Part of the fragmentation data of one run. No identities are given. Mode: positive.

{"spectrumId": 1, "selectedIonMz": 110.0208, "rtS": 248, "mz_array": [77.9995,87.0034,96.0083,97.0108,98.0142,99.0133,100.0052,105.0141,106.9989,110.0204], "intensity_array": [11,100,77,24,7,5,10,21,8,43]}

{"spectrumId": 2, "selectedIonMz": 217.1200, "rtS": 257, "mz_array": [114.9360,157.1211,174.9762,177.0044,192.9080,194.9936,214.0015,217.1178], "intensity_array": [7,7,11,8,8,11,11,100]}

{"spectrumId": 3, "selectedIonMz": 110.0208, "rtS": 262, "mz_array": [87.0037,92.0035,96.0096,99.0151,105.0160,110.0185], "intensity_array": [41,20,100,15,29,35]}

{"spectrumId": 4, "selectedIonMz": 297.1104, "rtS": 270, "mz_array": [98.9774,167.1399,175.0412,177.0482,206.9816,211.0392,222.9476,223.9561,226.9950,232.9332,239.2228,239.2442,240.9315,248.9389,253.0297,253.0927,256.2953,257.0073,257.2475,258.9504,279.2376,297.1092], "intensity_array": [7,3,7,5,9,6,3,3,5,8,5,6,3,5,5,3,3,4,5,5,4,100]}

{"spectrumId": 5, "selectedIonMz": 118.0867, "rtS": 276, "mz_array": [76.0229,118.0855], "intensity_array": [7,100]}

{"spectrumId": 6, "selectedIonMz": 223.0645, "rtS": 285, "mz_array": [105.0197,105.0350,122.9319,135.1134,157.9694,159.9703,177.9869,179.0306,182.9865,199.9946,205.2007,206.9760,207.9516,209.0104,217.8062], "intensity_array": [24,53,23,13,19,19,18,13,29,16,29,22,29,100,19]}

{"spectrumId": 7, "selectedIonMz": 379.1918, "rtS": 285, "mz_array": [95.0109,135.1054,159.0085,159.0409,160.0126,166.1590,187.1133,188.9198,208.9581,223.1057,232.0830,235.0834,244.1574,264.9960,270.0920,284.8672,302.1125,313.1328,315.8853,316.8922,324.0182,345.0934,355.7215,366.9523,373.0498,376.8966,379.1876], "intensity_array": [16,3,100,5,3,3,3,2,3,3,3,4,2,2,4,2,3,4,2,4,2,3,6,3,3,3,33]}

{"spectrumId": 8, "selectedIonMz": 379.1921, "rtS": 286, "mz_array": [94.9517,95.0126,159.0084,161.0048,177.0165,203.0500,245.9494,262.9930,276.9517,288.0547,300.9826,303.0568,304.8974,307.9305,319.1907,322.7213,330.9191,343.2260,377.2008,379.1908], "intensity_array": [7,14,100,16,4,9,7,5,10,8,9,13,7,8,6,7,4,8,5,22]}

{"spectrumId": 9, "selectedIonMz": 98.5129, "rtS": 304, "mz_array": [86.0067,86.9841,87.0040,96.0099], "intensity_array": [30,26,100,21]}

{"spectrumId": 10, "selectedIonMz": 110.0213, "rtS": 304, "mz_array": [87.0053,92.9001,96.0086,105.0156,110.0195], "intensity_array": [100,13,44,33,23]}

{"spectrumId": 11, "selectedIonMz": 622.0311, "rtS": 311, "mz_array": [122.9400,131.0781,133.1029,169.0212,208.9601,211.1497,227.9940,245.9331,246.8757,265.0736,267.9445,269.9300,309.9243,331.9460,333.9438,340.9305,348.0161,363.2496,365.1205,373.9604,413.9719,441.2344,455.9947,476.0012,478.0018,540.0051,578.9729,622.0266], "intensity_array": [5,5,4,4,4,4,4,5,4,4,5,4,5,5,6,4,5,5,5,6,6,5,5,4,4,16,5,100]}

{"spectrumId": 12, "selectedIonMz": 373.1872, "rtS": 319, "mz_array": [78.0064,81.0738,101.0586,111.0514,129.0573,130.0610,147.0657,169.0835,187.0998,188.1042,203.0300,204.1018,227.1365,243.0985,245.1388,257.0650,277.0459,288.2222,295.1980,304.8934,311.1776,311.8712,313.1055,318.0234,337.1602,351.3884,370.8738,373.1834], "intensity_array": [6,5,6,9,17,3,6,10,52,4,4,5,7,11,9,5,6,3,5,5,5,3,3,6,5,6,4,100]}

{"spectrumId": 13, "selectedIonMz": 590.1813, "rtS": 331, "mz_array": [148.1831,175.0377,229.0873,230.0943,251.0721,257.0669,266.0701,267.0312,268.0215,275.0752,285.0439,303.0554,307.0476,340.3561,362.1041,362.7966,365.1365,367.1201,371.1057,372.1065,380.1126,384.0695,476.1388,476.2271,477.1439,477.6506,485.1573,541.1269], "intensity_array": [4,4,11,6,7,34,39,5,5,16,18,20,4,4,7,4,11,4,100,12,19,4,88,4,25,5,5,5]}

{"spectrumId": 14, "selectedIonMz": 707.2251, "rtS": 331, "mz_array": [213.0528,229.0860,251.0090,251.0688,252.0697,253.0703,257.0649,266.0691,269.0801,270.0818,275.0776,285.0461,292.0912,321.0605,362.0976,362.3218,371.1056,372.1089,380.1161,381.1160,404.4740,476.1402,477.1425,478.1400,479.1447,480.1530,485.1324,497.1458], "intensity_array": [2,5,1,100,15,1,5,4,25,4,4,2,1,2,5,1,13,5,4,2,2,32,8,3,19,6,2,1]}

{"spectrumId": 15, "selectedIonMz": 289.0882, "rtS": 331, "mz_array": [117.0732,141.0693,152.0359,155.0889,161.0373,168.0555,170.0457,175.0427,183.0810,207.0327,211.0716,213.0573,223.0320,229.0850,230.0921,235.1713,248.2529,249.0320,251.0664,257.0646,258.0598,259.1149,265.2432,266.0728,266.2595,275.0753,276.0789,286.8482], "intensity_array": [5,5,8,5,8,5,5,14,7,7,6,6,6,32,12,5,7,5,23,14,5,5,5,88,6,100,7,5]}

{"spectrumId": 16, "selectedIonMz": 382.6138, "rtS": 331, "mz_array": [157.0487,170.0394,187.0404,191.0642,211.0755,213.0485,229.0831,235.0350,237.0470,257.0674,266.0723,271.0371,275.0763,285.0462,300.0901,303.0512,303.0757,304.1152,349.2033,362.1086,363.1083,367.1048,370.0259,371.0080,371.1059,372.1122,380.0628,380.1088], "intensity_array": [19,19,25,19,18,16,32,20,20,38,90,17,100,22,16,27,16,15,19,15,20,14,25,18,99,33,43,67]}

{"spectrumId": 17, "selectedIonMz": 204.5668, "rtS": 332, "mz_array": [146.9609,152.0330,158.0021,170.0437,173.0350,179.0466,181.0343,183.0253,191.9239,191.9742,192.0352,192.0923,201.0540,202.1037], "intensity_array": [78,100,41,68,66,27,49,73,37,76,78,39,80,63]}

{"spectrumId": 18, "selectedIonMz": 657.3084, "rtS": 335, "mz_array": [128.9557,187.0963,203.0681,227.0919,245.1429,248.9871,267.1180,285.0495,312.9298,322.2001,357.1177,380.8213,383.1546,404.1415,413.1690,428.0159,430.8591,437.8862,437.9545,453.1907,453.2178,475.3106,476.8465,501.9225,571.1472,599.0486,653.3388,657.3073], "intensity_array": [3,11,3,7,6,2,7,2,5,3,2,2,3,3,5,3,2,3,2,4,6,2,2,3,3,3,2,100]}

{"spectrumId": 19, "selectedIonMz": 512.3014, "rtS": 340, "mz_array": [90.9773,185.0997,187.0375,215.0860,242.9230,251.1936,260.0363,267.0682,272.0575,273.9586,276.9139,281.0809,297.0524,298.8827,355.7795,359.2395,360.8841,378.2215,403.0943,411.9488,418.8084,465.0903,467.9420,509.1216,509.1640,509.3283,510.1562,512.3007], "intensity_array": [6,10,6,9,8,8,5,10,6,5,9,7,6,7,6,6,6,6,9,8,12,7,6,6,8,6,5,100]}

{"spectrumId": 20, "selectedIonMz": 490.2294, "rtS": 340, "mz_array": [80.9475,90.9768,131.0513,159.0824,189.0563,200.9489,264.0927,264.2239,289.2286,312.9467,327.1728,329.0904,329.1447,329.1650,354.2800,373.1693,383.2312,400.8554,401.2377,402.2599,414.2256,422.0770,422.8766,439.8225,445.2367,446.2411,447.1057,490.2228], "intensity_array": [13,12,13,11,21,13,14,18,14,11,11,14,11,12,13,41,11,14,28,33,14,12,16,11,100,29,12,80]}

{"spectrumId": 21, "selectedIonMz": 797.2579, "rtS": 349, "mz_array": [259.0987,281.0794,282.0844,283.0861,299.0898,300.0898,305.0875,322.1098,416.1200,536.1586,536.6568,539.1681,540.1219,540.1700,541.1714], "intensity_array": [2,100,12,1,22,3,1,2,2,4,2,29,1,8,2]}

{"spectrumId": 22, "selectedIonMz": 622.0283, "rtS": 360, "mz_array": [125.9952,132.9774,187.9855,193.1188,240.9533,242.9298,243.9430,245.9298,246.9199,248.9164,267.9457,287.9470,309.9527,331.9533,351.9567,365.1402,455.4559,455.9971,457.0039,472.0993,540.0028,541.0075,548.1854,550.8292,597.9870,602.9830,618.9213,622.0323], "intensity_array": [5,4,4,4,4,4,4,6,4,5,4,7,9,8,5,4,4,10,6,4,18,6,4,4,8,7,4,100]}

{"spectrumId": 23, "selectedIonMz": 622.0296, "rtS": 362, "mz_array": [168.9345,172.9775,208.9825,210.9204,226.9161,244.9306,248.9782,254.9303,288.9383,290.9286,292.9217,313.1484,329.9620,337.1018,356.9319,373.9677,380.9436,391.9776,451.4855,452.8517,483.8076,493.7980,507.2281,527.7545,540.0094,558.0142,578.1461,622.0314], "intensity_array": [4,7,6,9,4,4,4,5,4,5,5,5,5,4,4,4,4,4,7,4,5,7,5,6,11,5,6,100]}

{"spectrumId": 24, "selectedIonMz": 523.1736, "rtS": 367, "mz_array": [265.0851,266.0868,267.0904,279.0792,281.0792,282.0843,283.0927,299.0923], "intensity_array": [100,14,1,1,18,3,1,5]}

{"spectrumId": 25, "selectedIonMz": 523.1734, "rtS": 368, "mz_array": [245.1100,259.0944,260.0960,261.1096,264.9774,265.0844,266.0884,267.0924,281.0448,281.0785,282.0872,283.0898,287.0744,297.0862,299.0896,333.0715,399.1198,400.1339,428.1237,436.2133,498.4883,507.4914], "intensity_array": [1,2,3,5,2,100,16,1,3,20,3,1,3,2,6,1,1,1,1,1,1,2]}

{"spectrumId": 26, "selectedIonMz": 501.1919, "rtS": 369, "mz_array": [131.0532,159.0481,174.0390,174.1895,175.1120,189.0538,200.0549,205.0476,213.0635,243.1034,244.0630,259.0144,259.0990,260.1014,272.0568,273.0646,274.0674,334.9050,340.9258,401.1274,406.8944,411.6564,441.9070,443.2484,469.1613,471.1791,487.1695,499.2764], "intensity_array": [2,4,3,3,2,4,2,3,3,25,6,2,100,10,3,18,5,3,2,2,3,2,2,2,6,2,4,2]}

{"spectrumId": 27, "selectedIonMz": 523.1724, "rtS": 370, "mz_array": [150.9705,259.1012,262.1857,265.0558,265.0841,266.0862,274.9726,279.0620,281.0804,282.0861,282.1515,299.0817,300.8881,301.1167,333.0688,355.1054,361.9209,383.9701,386.8977,407.1507,440.9309,456.8763,471.9611,498.1106,498.4938,507.4980,507.9789,509.5263], "intensity_array": [3,5,3,10,100,24,4,4,36,5,6,6,3,4,3,3,4,4,3,5,3,3,5,4,5,12,6,7]}

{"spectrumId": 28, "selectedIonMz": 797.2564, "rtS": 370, "mz_array": [135.0026,212.0822,236.9211,238.9483,281.0802,282.0807,298.7326,299.0899,301.0956,344.9302,347.0117,372.9693,434.8619,437.1986,513.8515,539.1668,540.1636,541.1783,559.0277,575.7875,635.0653,644.7330,686.6786,734.0917,737.3551,748.4304,757.9593,786.0601], "intensity_array": [6,5,4,6,100,23,4,39,4,7,5,6,7,4,5,34,15,11,4,5,7,8,4,4,6,4,4,8]}

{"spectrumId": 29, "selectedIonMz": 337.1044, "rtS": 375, "mz_array": [150.0592,164.9322,191.1819,203.1785,204.9427,219.1419,222.9406,240.9403,243.0876,247.0996,248.9609,264.1454,265.1442,278.8898,281.0693,288.9170,291.9190,293.0616,295.0564,296.8266,297.1159,307.9191,308.9169,309.0041,309.9241,310.8857,323.9654,337.1034], "intensity_array": [3,2,2,3,3,2,3,3,3,3,3,2,3,3,2,2,2,2,4,3,2,3,3,2,3,3,5,100]}

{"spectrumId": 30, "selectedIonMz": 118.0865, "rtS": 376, "mz_array": [96.5320,118.0869], "intensity_array": [8,100]}

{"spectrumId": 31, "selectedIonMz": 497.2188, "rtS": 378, "mz_array": [95.0490,152.0328,161.0593,169.0993,171.0809,173.1361,191.0352,211.1106,213.1295,219.0676,223.1094,247.1093,251.0715,255.1097,267.1006,267.1421,277.1581,297.1854,307.1654,309.1825,317.1863,331.1337,359.1190,381.1497,393.2065,437.1955,457.2347,495.1420], "intensity_array": [48,26,30,38,81,23,24,21,54,26,26,22,36,25,59,21,29,23,24,27,21,38,33,31,36,100,29,75]}

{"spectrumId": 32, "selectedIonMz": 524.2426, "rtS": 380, "mz_array": [124.0806,156.1005,181.0930,187.1029,189.0565,208.9315,253.1474,265.0819,267.1010,268.1054,271.0593,276.8999,280.1320,281.1347,282.2829,283.0696,284.0793,289.1054,299.1084,308.1438,338.1048,402.1534,440.9313,498.5084,502.2414,521.2052,522.1836,522.2198], "intensity_array": [4,3,3,2,4,3,3,5,15,2,3,2,100,23,3,7,2,2,3,3,3,5,3,3,3,5,4,7]}

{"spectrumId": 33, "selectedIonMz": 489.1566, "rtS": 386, "mz_array": [175.0415,176.0450,176.9393,187.0377,188.0456,189.0870,191.0392,201.0865,203.0709,204.0750,217.0776,218.9208,231.1013,232.1051,244.0580,244.1054,245.0830,245.1374,246.0864,247.1022,259.0987,284.9065,288.9357,300.9934,399.1537,430.1129,471.1810,489.1593], "intensity_array": [4,4,2,4,2,3,5,2,57,5,3,3,5,2,3,3,100,3,11,3,2,2,5,2,2,2,2,4]}

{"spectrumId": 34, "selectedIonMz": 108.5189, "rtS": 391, "mz_array": [86.8655,87.0094,96.0115,104.0368,106.0175], "intensity_array": [44,100,59,37,66]}

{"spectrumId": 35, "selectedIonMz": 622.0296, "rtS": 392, "mz_array": [128.9459,147.0464,204.9725,245.9371,246.9175,247.9971,260.9240,287.9343,288.9007,289.9462,308.9400,311.0869,324.9426,329.9592,331.9574,340.1149,373.9644,393.9449,415.9695,452.8401,475.9968,477.9897,540.0131,557.8508,558.0101,565.2952,575.1450,622.0267], "intensity_array": [4,4,3,9,4,3,3,5,3,6,4,4,3,3,5,7,5,3,5,6,10,4,14,3,6,4,3,100]}

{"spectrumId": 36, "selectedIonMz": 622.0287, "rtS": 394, "mz_array": [151.0779,175.0764,184.9646,189.1632,198.9656,214.9223,244.0599,260.1689,263.1641,289.9464,328.9408,329.9601,331.9512,333.9532,338.2356,365.1524,373.9695,381.2088,393.9728,413.9680,455.9939,493.1292,504.7527,558.0199,565.8723,581.5126,582.5916,622.0285], "intensity_array": [6,5,4,4,4,6,4,4,4,4,4,4,10,4,4,4,4,5,12,10,5,6,4,6,5,6,5,100]}

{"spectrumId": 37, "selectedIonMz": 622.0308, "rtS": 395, "mz_array": [90.9764,175.9686,204.9792,221.9395,223.9366,243.9404,260.9855,274.9326,289.9328,311.9597,331.9515,335.1548,353.9619,356.8755,381.1240,388.1018,393.0728,393.7416,413.8432,438.8743,477.0027,477.9855,496.0074,522.8604,529.1002,540.0020,617.2515,622.0256], "intensity_array": [4,4,4,4,4,4,6,5,4,4,8,6,5,4,4,5,5,4,4,5,5,4,4,4,5,12,6,100]}

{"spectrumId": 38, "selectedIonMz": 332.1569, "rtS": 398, "mz_array": [105.0306,109.8454,129.0218,139.0085,149.0606,150.0645,151.0684,177.0172,177.0846,203.0027,203.0719,213.0574,229.0896,246.0885,247.0758,262.0219,284.9300,290.1393,299.0545,312.2334,323.9341,326.8854], "intensity_array": [10,7,6,5,100,10,7,5,5,4,8,10,6,9,4,7,6,6,9,11,6,7]}

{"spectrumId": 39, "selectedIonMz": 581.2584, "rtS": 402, "mz_array": [127.0772,169.0259,169.0471,229.0887,256.8501,267.0900,336.2552,337.1069,338.1086,338.1570,339.1098,351.1038,354.0222,355.1369,356.1452,377.1705,395.1681,396.1199,413.1717,414.2163,435.1934,435.2236,468.1371,475.2006,490.0880,562.2984,579.2678,581.2590], "intensity_array": [1,1,1,2,2,1,1,40,9,2,2,1,1,4,1,1,7,1,1,1,1,1,1,1,1,1,1,100]}

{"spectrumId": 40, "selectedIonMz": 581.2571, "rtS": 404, "mz_array": [111.0907,125.0957,163.0315,226.9166,227.1154,229.0893,266.1467,310.0709,323.1399,336.2272,337.0732,337.1095,338.1094,350.8176,356.0948,371.1714,385.1822,395.1723,407.2627,421.9783,438.9783,480.2280,486.0656,501.9695,509.1309,559.8857,579.2601,581.2556], "intensity_array": [3,4,4,4,3,3,3,3,3,3,8,9,3,3,5,3,3,6,3,3,3,3,5,3,3,4,12,100]}

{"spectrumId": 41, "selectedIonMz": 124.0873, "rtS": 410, "mz_array": [84.9581,124.0867], "intensity_array": [11,100]}

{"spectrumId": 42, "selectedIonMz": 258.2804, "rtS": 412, "mz_array": [144.0849,149.1361,167.0863,177.0601,190.9099,212.0556,213.9579,215.8973,217.0578,221.0294,223.7624,227.0741,236.9916,243.0712,258.2813], "intensity_array": [9,6,7,6,9,8,8,9,8,7,7,10,11,7,100]}

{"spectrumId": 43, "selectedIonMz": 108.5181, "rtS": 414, "mz_array": [78.0009,86.0059,87.0043,95.0141,96.0117], "intensity_array": [67,30,62,75,100]}

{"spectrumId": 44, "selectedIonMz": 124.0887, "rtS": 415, "mz_array": [78.8904,84.9599,85.0113,98.0538,124.0894], "intensity_array": [10,18,13,12,100]}

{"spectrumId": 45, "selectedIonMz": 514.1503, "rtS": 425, "mz_array": [90.9765,95.0857,158.9326,173.0852,187.0483,189.0527,225.0577,227.0796,229.0706,243.1047,244.0621,257.0781,271.9917,272.0564,273.0628,274.0667,274.0905,275.9465,332.9488,338.0049,369.0517,427.8919,452.0556,471.1662,480.5889,511.0765,511.3590,514.1517], "intensity_array": [4,4,4,4,4,9,4,7,6,10,20,4,4,68,46,8,5,6,4,4,4,7,4,5,4,4,7,100]}

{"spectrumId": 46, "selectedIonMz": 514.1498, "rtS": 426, "mz_array": [124.0857,158.9232,189.0566,190.9270,200.0474,200.0724,215.0634,217.0802,220.9055,230.0507,231.0556,244.0613,255.0751,272.0571,273.0305,273.0617,312.8513,324.0876,387.9995,434.4071,436.3302,443.7955,452.7510,464.1195,469.5661,471.1740,511.2026,514.1525], "intensity_array": [8,6,13,5,6,5,5,5,5,14,6,46,5,80,10,43,6,7,7,9,6,8,7,6,7,21,6,100]}

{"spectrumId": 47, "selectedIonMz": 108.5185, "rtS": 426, "mz_array": [86.9871,87.0053,95.0165,96.0099,97.0087], "intensity_array": [13,100,76,39,37]}

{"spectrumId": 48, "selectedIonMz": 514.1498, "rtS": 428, "mz_array": [156.0729,181.0873,189.0585,196.1134,201.0405,206.8912,215.0709,230.0356,243.0936,244.0568,257.0928,258.0717,266.0199,269.1199,272.0508,273.0665,318.0484,325.0825,363.0953,386.8297,414.9171,453.1943,458.9688,468.8380,469.1737,471.1822,512.1385,514.1510], "intensity_array": [11,9,14,8,7,7,7,8,8,16,10,11,8,8,15,48,9,12,9,9,9,11,9,12,8,25,9,100]}

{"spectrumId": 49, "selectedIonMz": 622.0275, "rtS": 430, "mz_array": [180.9764,186.9689,213.0381,225.1013,243.9394,245.9430,246.9242,267.9260,285.9501,286.0366,311.9461,318.9597,323.2683,333.9522,349.9637,351.8952,354.8728,393.9405,418.8194,440.8357,455.8479,457.8623,457.9967,477.9926,517.1142,526.7558,540.0034,622.0282], "intensity_array": [3,4,4,3,3,5,4,4,3,4,3,3,3,8,5,3,3,4,3,3,4,4,3,5,4,4,11,100]}

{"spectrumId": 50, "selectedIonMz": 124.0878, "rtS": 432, "mz_array": [113.9599,124.0862], "intensity_array": [15,100]}

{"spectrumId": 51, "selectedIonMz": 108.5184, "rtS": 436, "mz_array": [87.0045,90.9483,95.0345,96.0100], "intensity_array": [100,14,13,39]}

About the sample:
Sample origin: Citrus sinensis
Instrument: maXis 4G
Preparation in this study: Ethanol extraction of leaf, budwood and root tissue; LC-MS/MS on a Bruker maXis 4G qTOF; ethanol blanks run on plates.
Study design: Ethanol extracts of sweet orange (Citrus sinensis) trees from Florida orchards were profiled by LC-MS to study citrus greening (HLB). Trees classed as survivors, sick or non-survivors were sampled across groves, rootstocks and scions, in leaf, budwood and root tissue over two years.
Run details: strain: Ruby Red scion; material: Roots; setting: orchard grove; extract: ethanol; genotype: rootstock 897 (Cleo x Flying Dragon Trifoliate); disease rating: 4; health: Sick
Title: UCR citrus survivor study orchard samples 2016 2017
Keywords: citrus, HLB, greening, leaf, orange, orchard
